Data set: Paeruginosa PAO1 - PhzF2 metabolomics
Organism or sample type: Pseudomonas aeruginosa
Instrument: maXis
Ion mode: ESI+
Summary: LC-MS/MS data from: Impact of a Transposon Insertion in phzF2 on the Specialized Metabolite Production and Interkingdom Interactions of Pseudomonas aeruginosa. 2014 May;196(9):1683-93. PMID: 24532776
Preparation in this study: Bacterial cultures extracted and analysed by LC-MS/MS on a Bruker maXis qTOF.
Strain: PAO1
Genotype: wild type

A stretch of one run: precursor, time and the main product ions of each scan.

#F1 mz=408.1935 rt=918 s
strong (>30%): 141.1032 166.0870 183.1133 187.1082 212.0916 229.1180
medium (5-30%): 104.0545 120.0800 124.0414 129.0663 129.1033 132.1023 143.1141 144.0646 164.1048 201.1252 230.1214 242.1480

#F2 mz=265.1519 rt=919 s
strong (>30%): 120.0801
medium (5-30%): 91.0553 103.0532 121.0847 136.0556 144.1058 146.0632 213.0265 229.0558
weak (<5%): 97.0254 110.0594 114.0904 119.0580 125.0682 132.0842 172.0670 176.1283 216.0730

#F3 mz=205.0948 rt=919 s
strong (>30%): 118.0652 146.0594
medium (5-30%): 91.0539 115.0552 116.0606 117.0597 119.0699 120.0830 127.0514 130.0650 131.0706 132.0802 142.0665 143.0722 144.0793 145.0849 159.0917 170.0606

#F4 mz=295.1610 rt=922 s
strong (>30%): 120.0809 136.0761
medium (5-30%): 94.0538 102.0541 109.0687 110.0706 115.9629 117.9592 119.0489 121.0789 122.0710 152.9919 153.0682 159.0686 167.0930 195.1093 196.1029 256.1100

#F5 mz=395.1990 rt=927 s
strong (>30%): 128.1059
medium (5-30%): 110.0729 116.0703 120.0796 129.1060 136.0727 143.1170 165.0992 166.0843 169.0754 188.0701 194.1142 211.1433 229.1503 230.1409 233.1507 311.1583 372.1924

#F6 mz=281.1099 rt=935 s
strong (>30%): 120.0800
medium (5-30%): 91.0540 97.0732 103.0550 104.0525 105.0589 107.0514 110.0678 117.0747 121.0856 130.0631 131.0488 131.0784 157.0645 172.0736 175.0880 195.0990 237.1016

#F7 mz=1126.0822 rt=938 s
strong (>30%): 188.0703 205.0971
medium (5-30%): 118.0653 146.0576 189.0725 206.1012

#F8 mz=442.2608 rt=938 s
strong (>30%): 188.0702 205.0975 229.1537
medium (5-30%): 110.0714 136.0766 178.0070 183.0887 185.1617 186.1246 199.1068 201.0907 211.1443 213.1594 216.1403 230.1091 233.1038 336.1852 438.3130

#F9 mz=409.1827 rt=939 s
strong (>30%): 188.0708
medium (5-30%): 144.0826 146.0608 159.0898 189.0733 201.1237 205.0975
weak (<5%): 132.0807

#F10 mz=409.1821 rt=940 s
strong (>30%): 188.0710
medium (5-30%): 118.0644 144.0805 146.0593 159.0933 189.0755 205.0968
weak (<5%): 115.0823 147.0630

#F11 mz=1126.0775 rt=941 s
strong (>30%): 188.0703 205.0974
medium (5-30%): 189.0738 206.1006
weak (<5%): 146.0619

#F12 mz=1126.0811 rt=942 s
strong (>30%): 188.0705 205.0968
medium (5-30%): 189.0738 206.1004 922.0259

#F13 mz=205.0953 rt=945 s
strong (>30%): 115.0540 118.0653 143.0726
medium (5-30%): 91.0527 117.0581 119.0667 120.0792 127.0543 130.0669 132.0821 142.0667 144.0795 145.0831 146.0612 155.0578 159.0930 170.0615
weak (<5%): 102.0448

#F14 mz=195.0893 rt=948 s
strong (>30%): 195.0912
medium (5-30%): 88.9379 93.0652 97.9738 108.0804 115.0546 116.9664 118.0556 134.1005 135.0694 136.1020 138.0553 178.0674 179.0693

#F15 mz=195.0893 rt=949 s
strong (>30%): 195.0920
medium (5-30%): 93.0556 96.0622 107.0471 108.0803 116.9677 125.1119 128.0499 133.0571 135.0875 148.0736 169.0607 171.9730 177.0610 178.0612 179.0627 191.0786 193.0750

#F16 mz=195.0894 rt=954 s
strong (>30%): 195.0911
medium (5-30%): 94.0577 107.0616 116.9650 117.0471 140.0695 148.0181 151.0600 168.0712 169.0702 170.0660 177.0532 178.0638 179.0615
weak (<5%): 98.0191 129.0578 135.0556 168.0428

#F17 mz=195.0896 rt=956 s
strong (>30%): 195.0922
medium (5-30%): 93.0582 117.0433 120.0712 152.0635 154.0636 169.0602 177.0592 178.0647 179.0589 193.0739
weak (<5%): 118.0560 122.9998 126.0485 155.0573 177.9300

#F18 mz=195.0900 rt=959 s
strong (>30%): 195.0918
medium (5-30%): 93.0556 178.0658
weak (<5%): 90.0326 106.0312 117.0466 118.0530 122.0646 123.0196 128.0522 140.0459 152.0621 167.0735 169.0619 177.0559 179.0683

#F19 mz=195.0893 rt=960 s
strong (>30%): 195.0920
medium (5-30%): 117.0436 155.0697
weak (<5%): 93.0594 94.0615 118.0513 122.0599 130.0649 142.0745 144.0628 146.0578 148.0712 151.0525 167.0723 169.0649 178.0601 179.0626 193.0711

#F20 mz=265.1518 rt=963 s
strong (>30%): 120.0805
medium (5-30%): 103.0559 116.0686 118.0664 121.0833 130.0876 146.0602 166.0869 212.0467
weak (<5%): 106.0640 129.0171 131.0492 147.0640 153.1001 167.0852 170.0593 220.0871 257.1706

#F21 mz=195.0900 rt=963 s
strong (>30%): 195.0914
medium (5-30%): 151.0546 169.0666 177.0594 178.0646
weak (<5%): 90.0364 93.0576 98.0624 98.9366 98.9722 109.0562 122.0622 150.0440 167.0492 170.0774 174.9586 179.0681 193.0805

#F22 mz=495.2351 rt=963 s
strong (>30%): 259.1151
medium (5-30%): 114.0908 120.0825 129.1042 132.1003 136.0755 147.1123 171.1534 213.1339 213.1612 249.1597 254.1661 259.0170 260.1158 261.1156 277.1245 311.1207 432.3759

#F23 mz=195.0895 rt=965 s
strong (>30%): 195.0913
medium (5-30%): 93.0575 136.0417 151.0512 152.0733 178.0635 179.0634
weak (<5%): 117.0465 118.0491 120.0407 125.0748 138.0202 149.1111 165.1017 167.0678 168.0772 169.0655 177.0561

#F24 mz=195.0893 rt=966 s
strong (>30%): 195.0914
medium (5-30%): 93.0690 104.0483 107.0615 119.0515 120.0080 136.0788 140.9509 145.0646 147.0640 154.1129 166.0637 168.0659 169.0623 177.0584 178.0674 179.0606 193.0748

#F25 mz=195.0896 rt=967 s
strong (>30%): 195.0911
medium (5-30%): 92.0494 93.0613 97.0391 107.0492 108.0452 109.9968 118.0505 132.0818 133.0741 151.0514 162.9396 168.0873 169.0705 174.9690 178.0639 179.0681 182.0541

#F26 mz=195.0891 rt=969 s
strong (>30%): 195.0917
medium (5-30%): 141.0667 150.0912 161.1122 168.0789 169.0624 169.0815 178.0645 179.0681 193.0739
weak (<5%): 93.0571 122.0565 145.0622 148.1100 166.0971 167.0737

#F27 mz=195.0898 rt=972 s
strong (>30%): 195.0915
medium (5-30%): 108.0804 118.0491 126.9767 141.0714 146.0170 167.0775 168.0762 177.0585 178.0677 179.0587
weak (<5%): 154.0777 155.0697 169.0728 181.0522 186.0764

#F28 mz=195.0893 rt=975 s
strong (>30%): 195.0915
medium (5-30%): 117.0445 123.0815 124.1160 134.0983 141.1386 167.0698 168.0814 193.0739
weak (<5%): 178.0627 179.0712

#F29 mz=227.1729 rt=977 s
strong (>30%): 100.1121
medium (5-30%): 101.1160 102.1144 112.0458 113.0330 113.1058 115.0503 119.0277 131.0009 133.0801 134.0821 136.0993 163.1235 167.0775 178.0520 179.0606 183.0898 209.1589

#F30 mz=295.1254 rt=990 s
strong (>30%): 120.0809
medium (5-30%): 103.0542 106.0641 107.0506 118.0665 121.0880 125.0949 129.1030 130.0673 131.0531 138.0553 141.0550 149.0626 151.0331 152.0703 165.1555 186.0915 187.0978

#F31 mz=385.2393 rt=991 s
strong (>30%): 215.1386
medium (5-30%): 89.0580 116.0694 120.0790 129.1021 133.0836 136.0779 141.0998 143.1188 213.1192 216.1406 229.1473 241.1559 243.1336 244.1325 245.1145 356.2233 361.2379

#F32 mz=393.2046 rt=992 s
strong (>30%): 393.2103
medium (5-30%): 116.0678 120.0801 129.1063 136.0557 136.0765 149.0225 150.0255 171.1163 183.1075 183.1505 186.0195 227.1099 241.0818 246.0750 265.1590 277.1400 330.1064

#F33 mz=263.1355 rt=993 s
strong (>30%): 120.0808
medium (5-30%): 91.0535 103.0537 105.0725 107.0485 116.0698 119.0754 121.0830 122.0381 122.0919 123.0837 130.0692 136.0736 145.0862 146.0603 154.0735 178.0229
weak (<5%): 135.0949

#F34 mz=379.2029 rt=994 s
strong (>30%): 114.0922
medium (5-30%): 110.0712 115.0960 118.0866 120.0805 127.0408 129.1024 143.0623 150.0905 160.0969 161.1022 167.1521 169.0924 198.1125 216.1239 227.1043 243.0887 361.1282

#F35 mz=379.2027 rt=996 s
strong (>30%): 114.0917 216.1231
medium (5-30%): 111.0944 115.0932 120.0795 127.0821 150.0911 156.0991 160.0989 185.0932 198.1107 199.1064 200.0757 213.1550 217.1536 234.1290 243.0892 259.1653

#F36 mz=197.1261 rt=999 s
strong (>30%): 195.0920
medium (5-30%): 98.0597 100.0771 109.0791 117.0438 124.1105 151.0533 153.0646 154.0747 156.9648 178.0708 179.0683 194.0816
weak (<5%): 96.0428 169.0708

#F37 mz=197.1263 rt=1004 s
strong (>30%): 195.0918
medium (5-30%): 112.9549 117.0435 118.0524 124.1107 137.0708 153.0685 154.0721 168.0814 177.0532 178.0626 194.0840
weak (<5%): 167.0729 169.0709 179.0682

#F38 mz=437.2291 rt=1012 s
strong (>30%): 113.0352 129.1041 136.0797 167.1213 183.1471 214.1221 229.1528 230.1195 244.0952 263.1392 326.2036
medium (5-30%): 145.0527 146.0603 149.0699 173.1264 211.0924 286.1200 410.2324

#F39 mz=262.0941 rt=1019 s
strong (>30%): 217.0753
medium (5-30%): 103.0590 117.0575 146.0507 159.0670 165.0507 190.0687 191.0843 207.0902 218.0810 219.0915 235.0846 245.0769 245.1253

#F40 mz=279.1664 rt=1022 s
strong (>30%): 120.0808
medium (5-30%): 103.0548 104.0525 107.0473 117.0554 121.0841 126.0710 135.1203 147.0256 150.0646 152.9501 155.0847 157.0770 174.0919 178.0681 214.0873 243.1177 245.1122

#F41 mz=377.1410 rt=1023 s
strong (>30%): 243.0896
medium (5-30%): 120.0802 131.0488 140.1073 171.1217 172.0851 176.0863 177.1116 185.1582 200.0769 216.0814 230.0834 235.1083 244.0826 283.1595 298.1256 329.0959 375.1217

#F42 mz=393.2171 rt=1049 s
strong (>30%): 112.0761 128.1076
medium (5-30%): 120.0794 129.1051 143.0599 149.0247 164.1060 166.0854 193.1071 194.1196 196.0935 201.1225 212.1293 227.1010 230.1372 231.1456 232.1165 273.1769

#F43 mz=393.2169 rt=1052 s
strong (>30%): 128.1071 230.1396
medium (5-30%): 102.0522 103.0468 112.0761 120.0799 129.1108 136.0762 149.0243 152.1127 160.1047 164.1080 166.0896 171.1086 212.1321 248.1443 272.1236 309.1798

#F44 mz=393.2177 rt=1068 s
strong (>30%): 114.0921 128.1062
medium (5-30%): 94.0616 115.0931 120.0804 149.0237 164.1052 174.1074 182.1160 198.1106 201.1245 212.1268 216.1213 227.1742 230.1379 273.1799 309.1836 310.1805

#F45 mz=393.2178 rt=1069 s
strong (>30%): 114.0920 128.1073
medium (5-30%): 115.0952 129.1137 132.1021 149.0235 150.0886 156.0642 160.0987 174.1132 198.1123 212.1264 216.1229 217.1332 227.1761 230.1398 273.1787 309.1828

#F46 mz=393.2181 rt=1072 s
strong (>30%): 114.0919 128.1070
medium (5-30%): 97.0275 120.0835 129.1107 132.0996 149.0248 150.0904 164.1060 198.1128 212.1255 216.1235 227.1747 230.1392 231.1684 273.1800 309.1783
weak (<5%): 96.0820

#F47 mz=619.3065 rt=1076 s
strong (>30%): 245.1113
medium (5-30%): 146.0699 159.0895 185.1690 187.1495 199.1835 201.1258 202.1269 209.1410 255.1693 297.1435 302.1689 311.1926 326.1516 328.1513 337.1706 373.1755 475.1836

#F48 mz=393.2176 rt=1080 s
strong (>30%): 114.0911
medium (5-30%): 128.1081 144.0678 148.0908 149.0258 149.0821 154.0489 159.0946 169.0626 172.0880 180.0995 198.1110 216.1241 231.1716 262.1629 282.1967 309.1851 310.1783

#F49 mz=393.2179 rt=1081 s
strong (>30%): 114.0917
medium (5-30%): 98.0284 109.0252 115.0949 120.0802 127.0508 128.1078 149.0216 150.0932 156.0620 166.9491 174.1152 180.1011 212.1282 216.1245 227.1785 273.1754 301.1674

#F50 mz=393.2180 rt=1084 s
strong (>30%): 114.0917
medium (5-30%): 120.0784 127.0401 132.0990 141.0999 149.0228 150.0910 164.1019 174.1144 180.1020 198.1136 201.1286 210.1134 212.1235 216.1253 227.1773 273.1845 309.1845

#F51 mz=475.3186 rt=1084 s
strong (>30%): 475.3237
medium (5-30%): 102.0526 109.0978 116.0743 120.0802 129.1053 143.1076 153.0609 183.1482 185.1673 198.0850 199.1800 217.1267 222.1363 242.0956 263.1377 264.1434 310.0697

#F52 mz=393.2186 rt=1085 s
strong (>30%): 114.0911 216.1241
medium (5-30%): 94.0674 115.0930 127.0400 136.0794 138.0919 145.0504 149.0234 150.0891 156.1015 168.1021 174.1155 198.1115 201.1207 231.1685 273.1768 309.1773

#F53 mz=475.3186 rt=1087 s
strong (>30%): 183.1518 263.1364
medium (5-30%): 102.0582 120.0802 140.0979 150.0841 165.1019 170.0647 205.9985 218.1329 229.1542 233.1277 246.1781 250.1815 294.0941 333.1592 338.1428 464.2037

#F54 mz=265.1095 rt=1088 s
strong (>30%): 206.0849 219.0907 247.0891
medium (5-30%): 144.0797 144.9594 154.0539 167.0627 168.0635 185.0740 193.0738 205.0811 207.0891 209.1095 214.0233 218.0835 235.0852 236.0923 248.0914

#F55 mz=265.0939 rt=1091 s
strong (>30%): 206.0841
medium (5-30%): 167.0612 185.0710 205.0798 207.0900 208.0958 218.0801 219.0925 220.0928 235.0828 247.0874 248.0906
weak (<5%): 237.9984

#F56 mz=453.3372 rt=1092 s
strong (>30%): 209.1658 210.1473 226.1944 336.2268 453.3435
medium (5-30%): 100.1121 102.0824 139.0901 168.1074 182.1535 183.1579 211.1499 227.1783 228.1584 326.2804 327.2820 435.3318 436.3330

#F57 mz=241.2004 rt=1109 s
strong (>30%): 123.1167
medium (5-30%): 95.0854 107.0762 124.1203 126.0599 133.9741 139.1119 140.1428 185.1182 190.0798 203.1256
weak (<5%): 111.1155 113.0607 141.1505 171.1087 178.1213 181.0605 184.1289

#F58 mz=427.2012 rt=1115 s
strong (>30%): 114.0915 208.0966 216.1209
medium (5-30%): 120.0827 126.0554 150.0900 166.0851 167.0829 180.1009 185.0718 192.0671 195.9751 251.1449 260.1162 270.0874 274.1054 307.1684 343.1648

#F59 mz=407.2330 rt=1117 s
strong (>30%): 128.1066
medium (5-30%): 112.1122 118.0904 129.1074 138.0555 163.0822 164.1050 165.1139 176.1076 212.0558 212.1284 230.1403 241.1378 248.1572 253.1658 263.1493 287.1964 324.2027

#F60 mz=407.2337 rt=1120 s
strong (>30%): 128.1077
medium (5-30%): 97.0236 102.0643 110.1013 120.0786 127.0464 129.1085 132.1034 136.0559 156.1065 164.1096 174.1104 196.0948 199.1770 230.1390 257.1263 290.1249 367.1999

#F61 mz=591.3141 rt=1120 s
strong (>30%): 203.1034
medium (5-30%): 128.1079 129.0986 134.0616 159.0947 164.1351 199.1797 204.1087 212.1243 227.1791 229.1602 248.1473 257.1551 269.1801 277.1944 325.2123 506.9453 508.1817

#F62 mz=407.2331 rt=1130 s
strong (>30%): 128.1069
medium (5-30%): 91.0583 109.0336 117.9975 120.0783 137.9854 152.9478 164.1086 184.0399 185.1665 202.1073 212.1295 216.1233 228.1022 230.1384 245.1879 248.1461 391.1763

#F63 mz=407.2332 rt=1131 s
strong (>30%): 128.1068
medium (5-30%): 110.1013 129.1105 164.1036 182.1242 194.1165 213.0867 222.9580 230.1396 230.1709 245.1858 250.0589 284.1516 285.1540 288.1994 294.1126 315.1429 323.1935

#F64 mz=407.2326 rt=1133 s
strong (>30%): 128.1071
medium (5-30%): 101.0264 110.0971 118.0471 129.0675 132.1074 164.1045 174.1111 179.1338 194.1148 196.1393 199.1837 212.1265 230.1398 245.1342 258.1368 287.1971 304.1183

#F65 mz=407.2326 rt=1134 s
strong (>30%): 128.1077
medium (5-30%): 94.0675 120.0837 129.1075 164.1038 165.1098 174.0764 174.1157 194.1146 199.1773 212.1333 230.1399 231.1344 248.1541 287.2003 310.1346 323.1939 353.2110

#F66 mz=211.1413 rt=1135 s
strong (>30%): 196.0632
medium (5-30%): 98.0593 110.0612 114.0932 120.0798 121.0832 138.1281 154.0731 156.0795 168.0674 169.0726 181.0759 182.0832 183.0907 185.0691 195.0539 197.0643 198.0684

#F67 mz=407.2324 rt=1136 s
strong (>30%): 128.1069
medium (5-30%): 108.0454 120.0824 127.0464 129.1132 132.1064 164.1058 165.1090 174.1142 212.1265 230.1388 231.0800 245.1893 248.1462 251.0914 287.1999 323.2002 405.2662

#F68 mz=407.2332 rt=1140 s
strong (>30%): 128.1071
medium (5-30%): 129.1095 164.1059 174.1102 210.1123 230.1401
weak (<5%): 100.1127 120.0833 195.1963 212.1275 241.1942 245.1838 255.1309 287.1979 323.1966

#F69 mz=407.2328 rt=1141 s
strong (>30%): 128.1072
medium (5-30%): 120.0823 129.1104 136.0790 164.1079 174.1128 212.1276 230.1388 241.1924 245.1843 287.1976
weak (<5%): 97.0275 210.1114 231.1424 288.1984 324.2034

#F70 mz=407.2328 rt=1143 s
strong (>30%): 128.1076
medium (5-30%): 99.0436 129.1095 138.0578 156.1216 158.0781 164.1089 212.1299 230.1401 241.1920 245.1849 277.1858 287.1959 288.2009
weak (<5%): 127.0374 156.0645 197.0706 265.1593

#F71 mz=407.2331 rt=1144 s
strong (>30%): 128.1068
medium (5-30%): 95.0613 110.0929 111.1016 129.1112 152.1128 156.0620 167.1163 174.1218 197.0984 208.0585 212.1304 230.1382 242.1824 245.1840 287.2010 295.0395 305.1282

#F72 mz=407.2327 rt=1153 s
strong (>30%): 128.1071
medium (5-30%): 129.1105 132.1033 156.0635 174.1100 175.1205 212.1273 214.1514 230.1385 241.1945 248.1481 323.1917
weak (<5%): 100.1134 130.1104 210.1143 228.1632 251.1480 322.1887

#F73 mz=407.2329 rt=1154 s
strong (>30%): 128.1076
medium (5-30%): 129.1086 174.1090 175.1133 212.1269 230.1390 287.1973 323.1936
weak (<5%): 103.0388 195.1824

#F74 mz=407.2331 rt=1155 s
strong (>30%): 128.1069
medium (5-30%): 129.1113 164.1082 165.1084 174.1119 212.1322 213.1272 230.1410 277.1456 287.2114 323.2000
weak (<5%): 110.0908 124.0763 132.1003 146.0556 166.0871 179.1843 251.0818
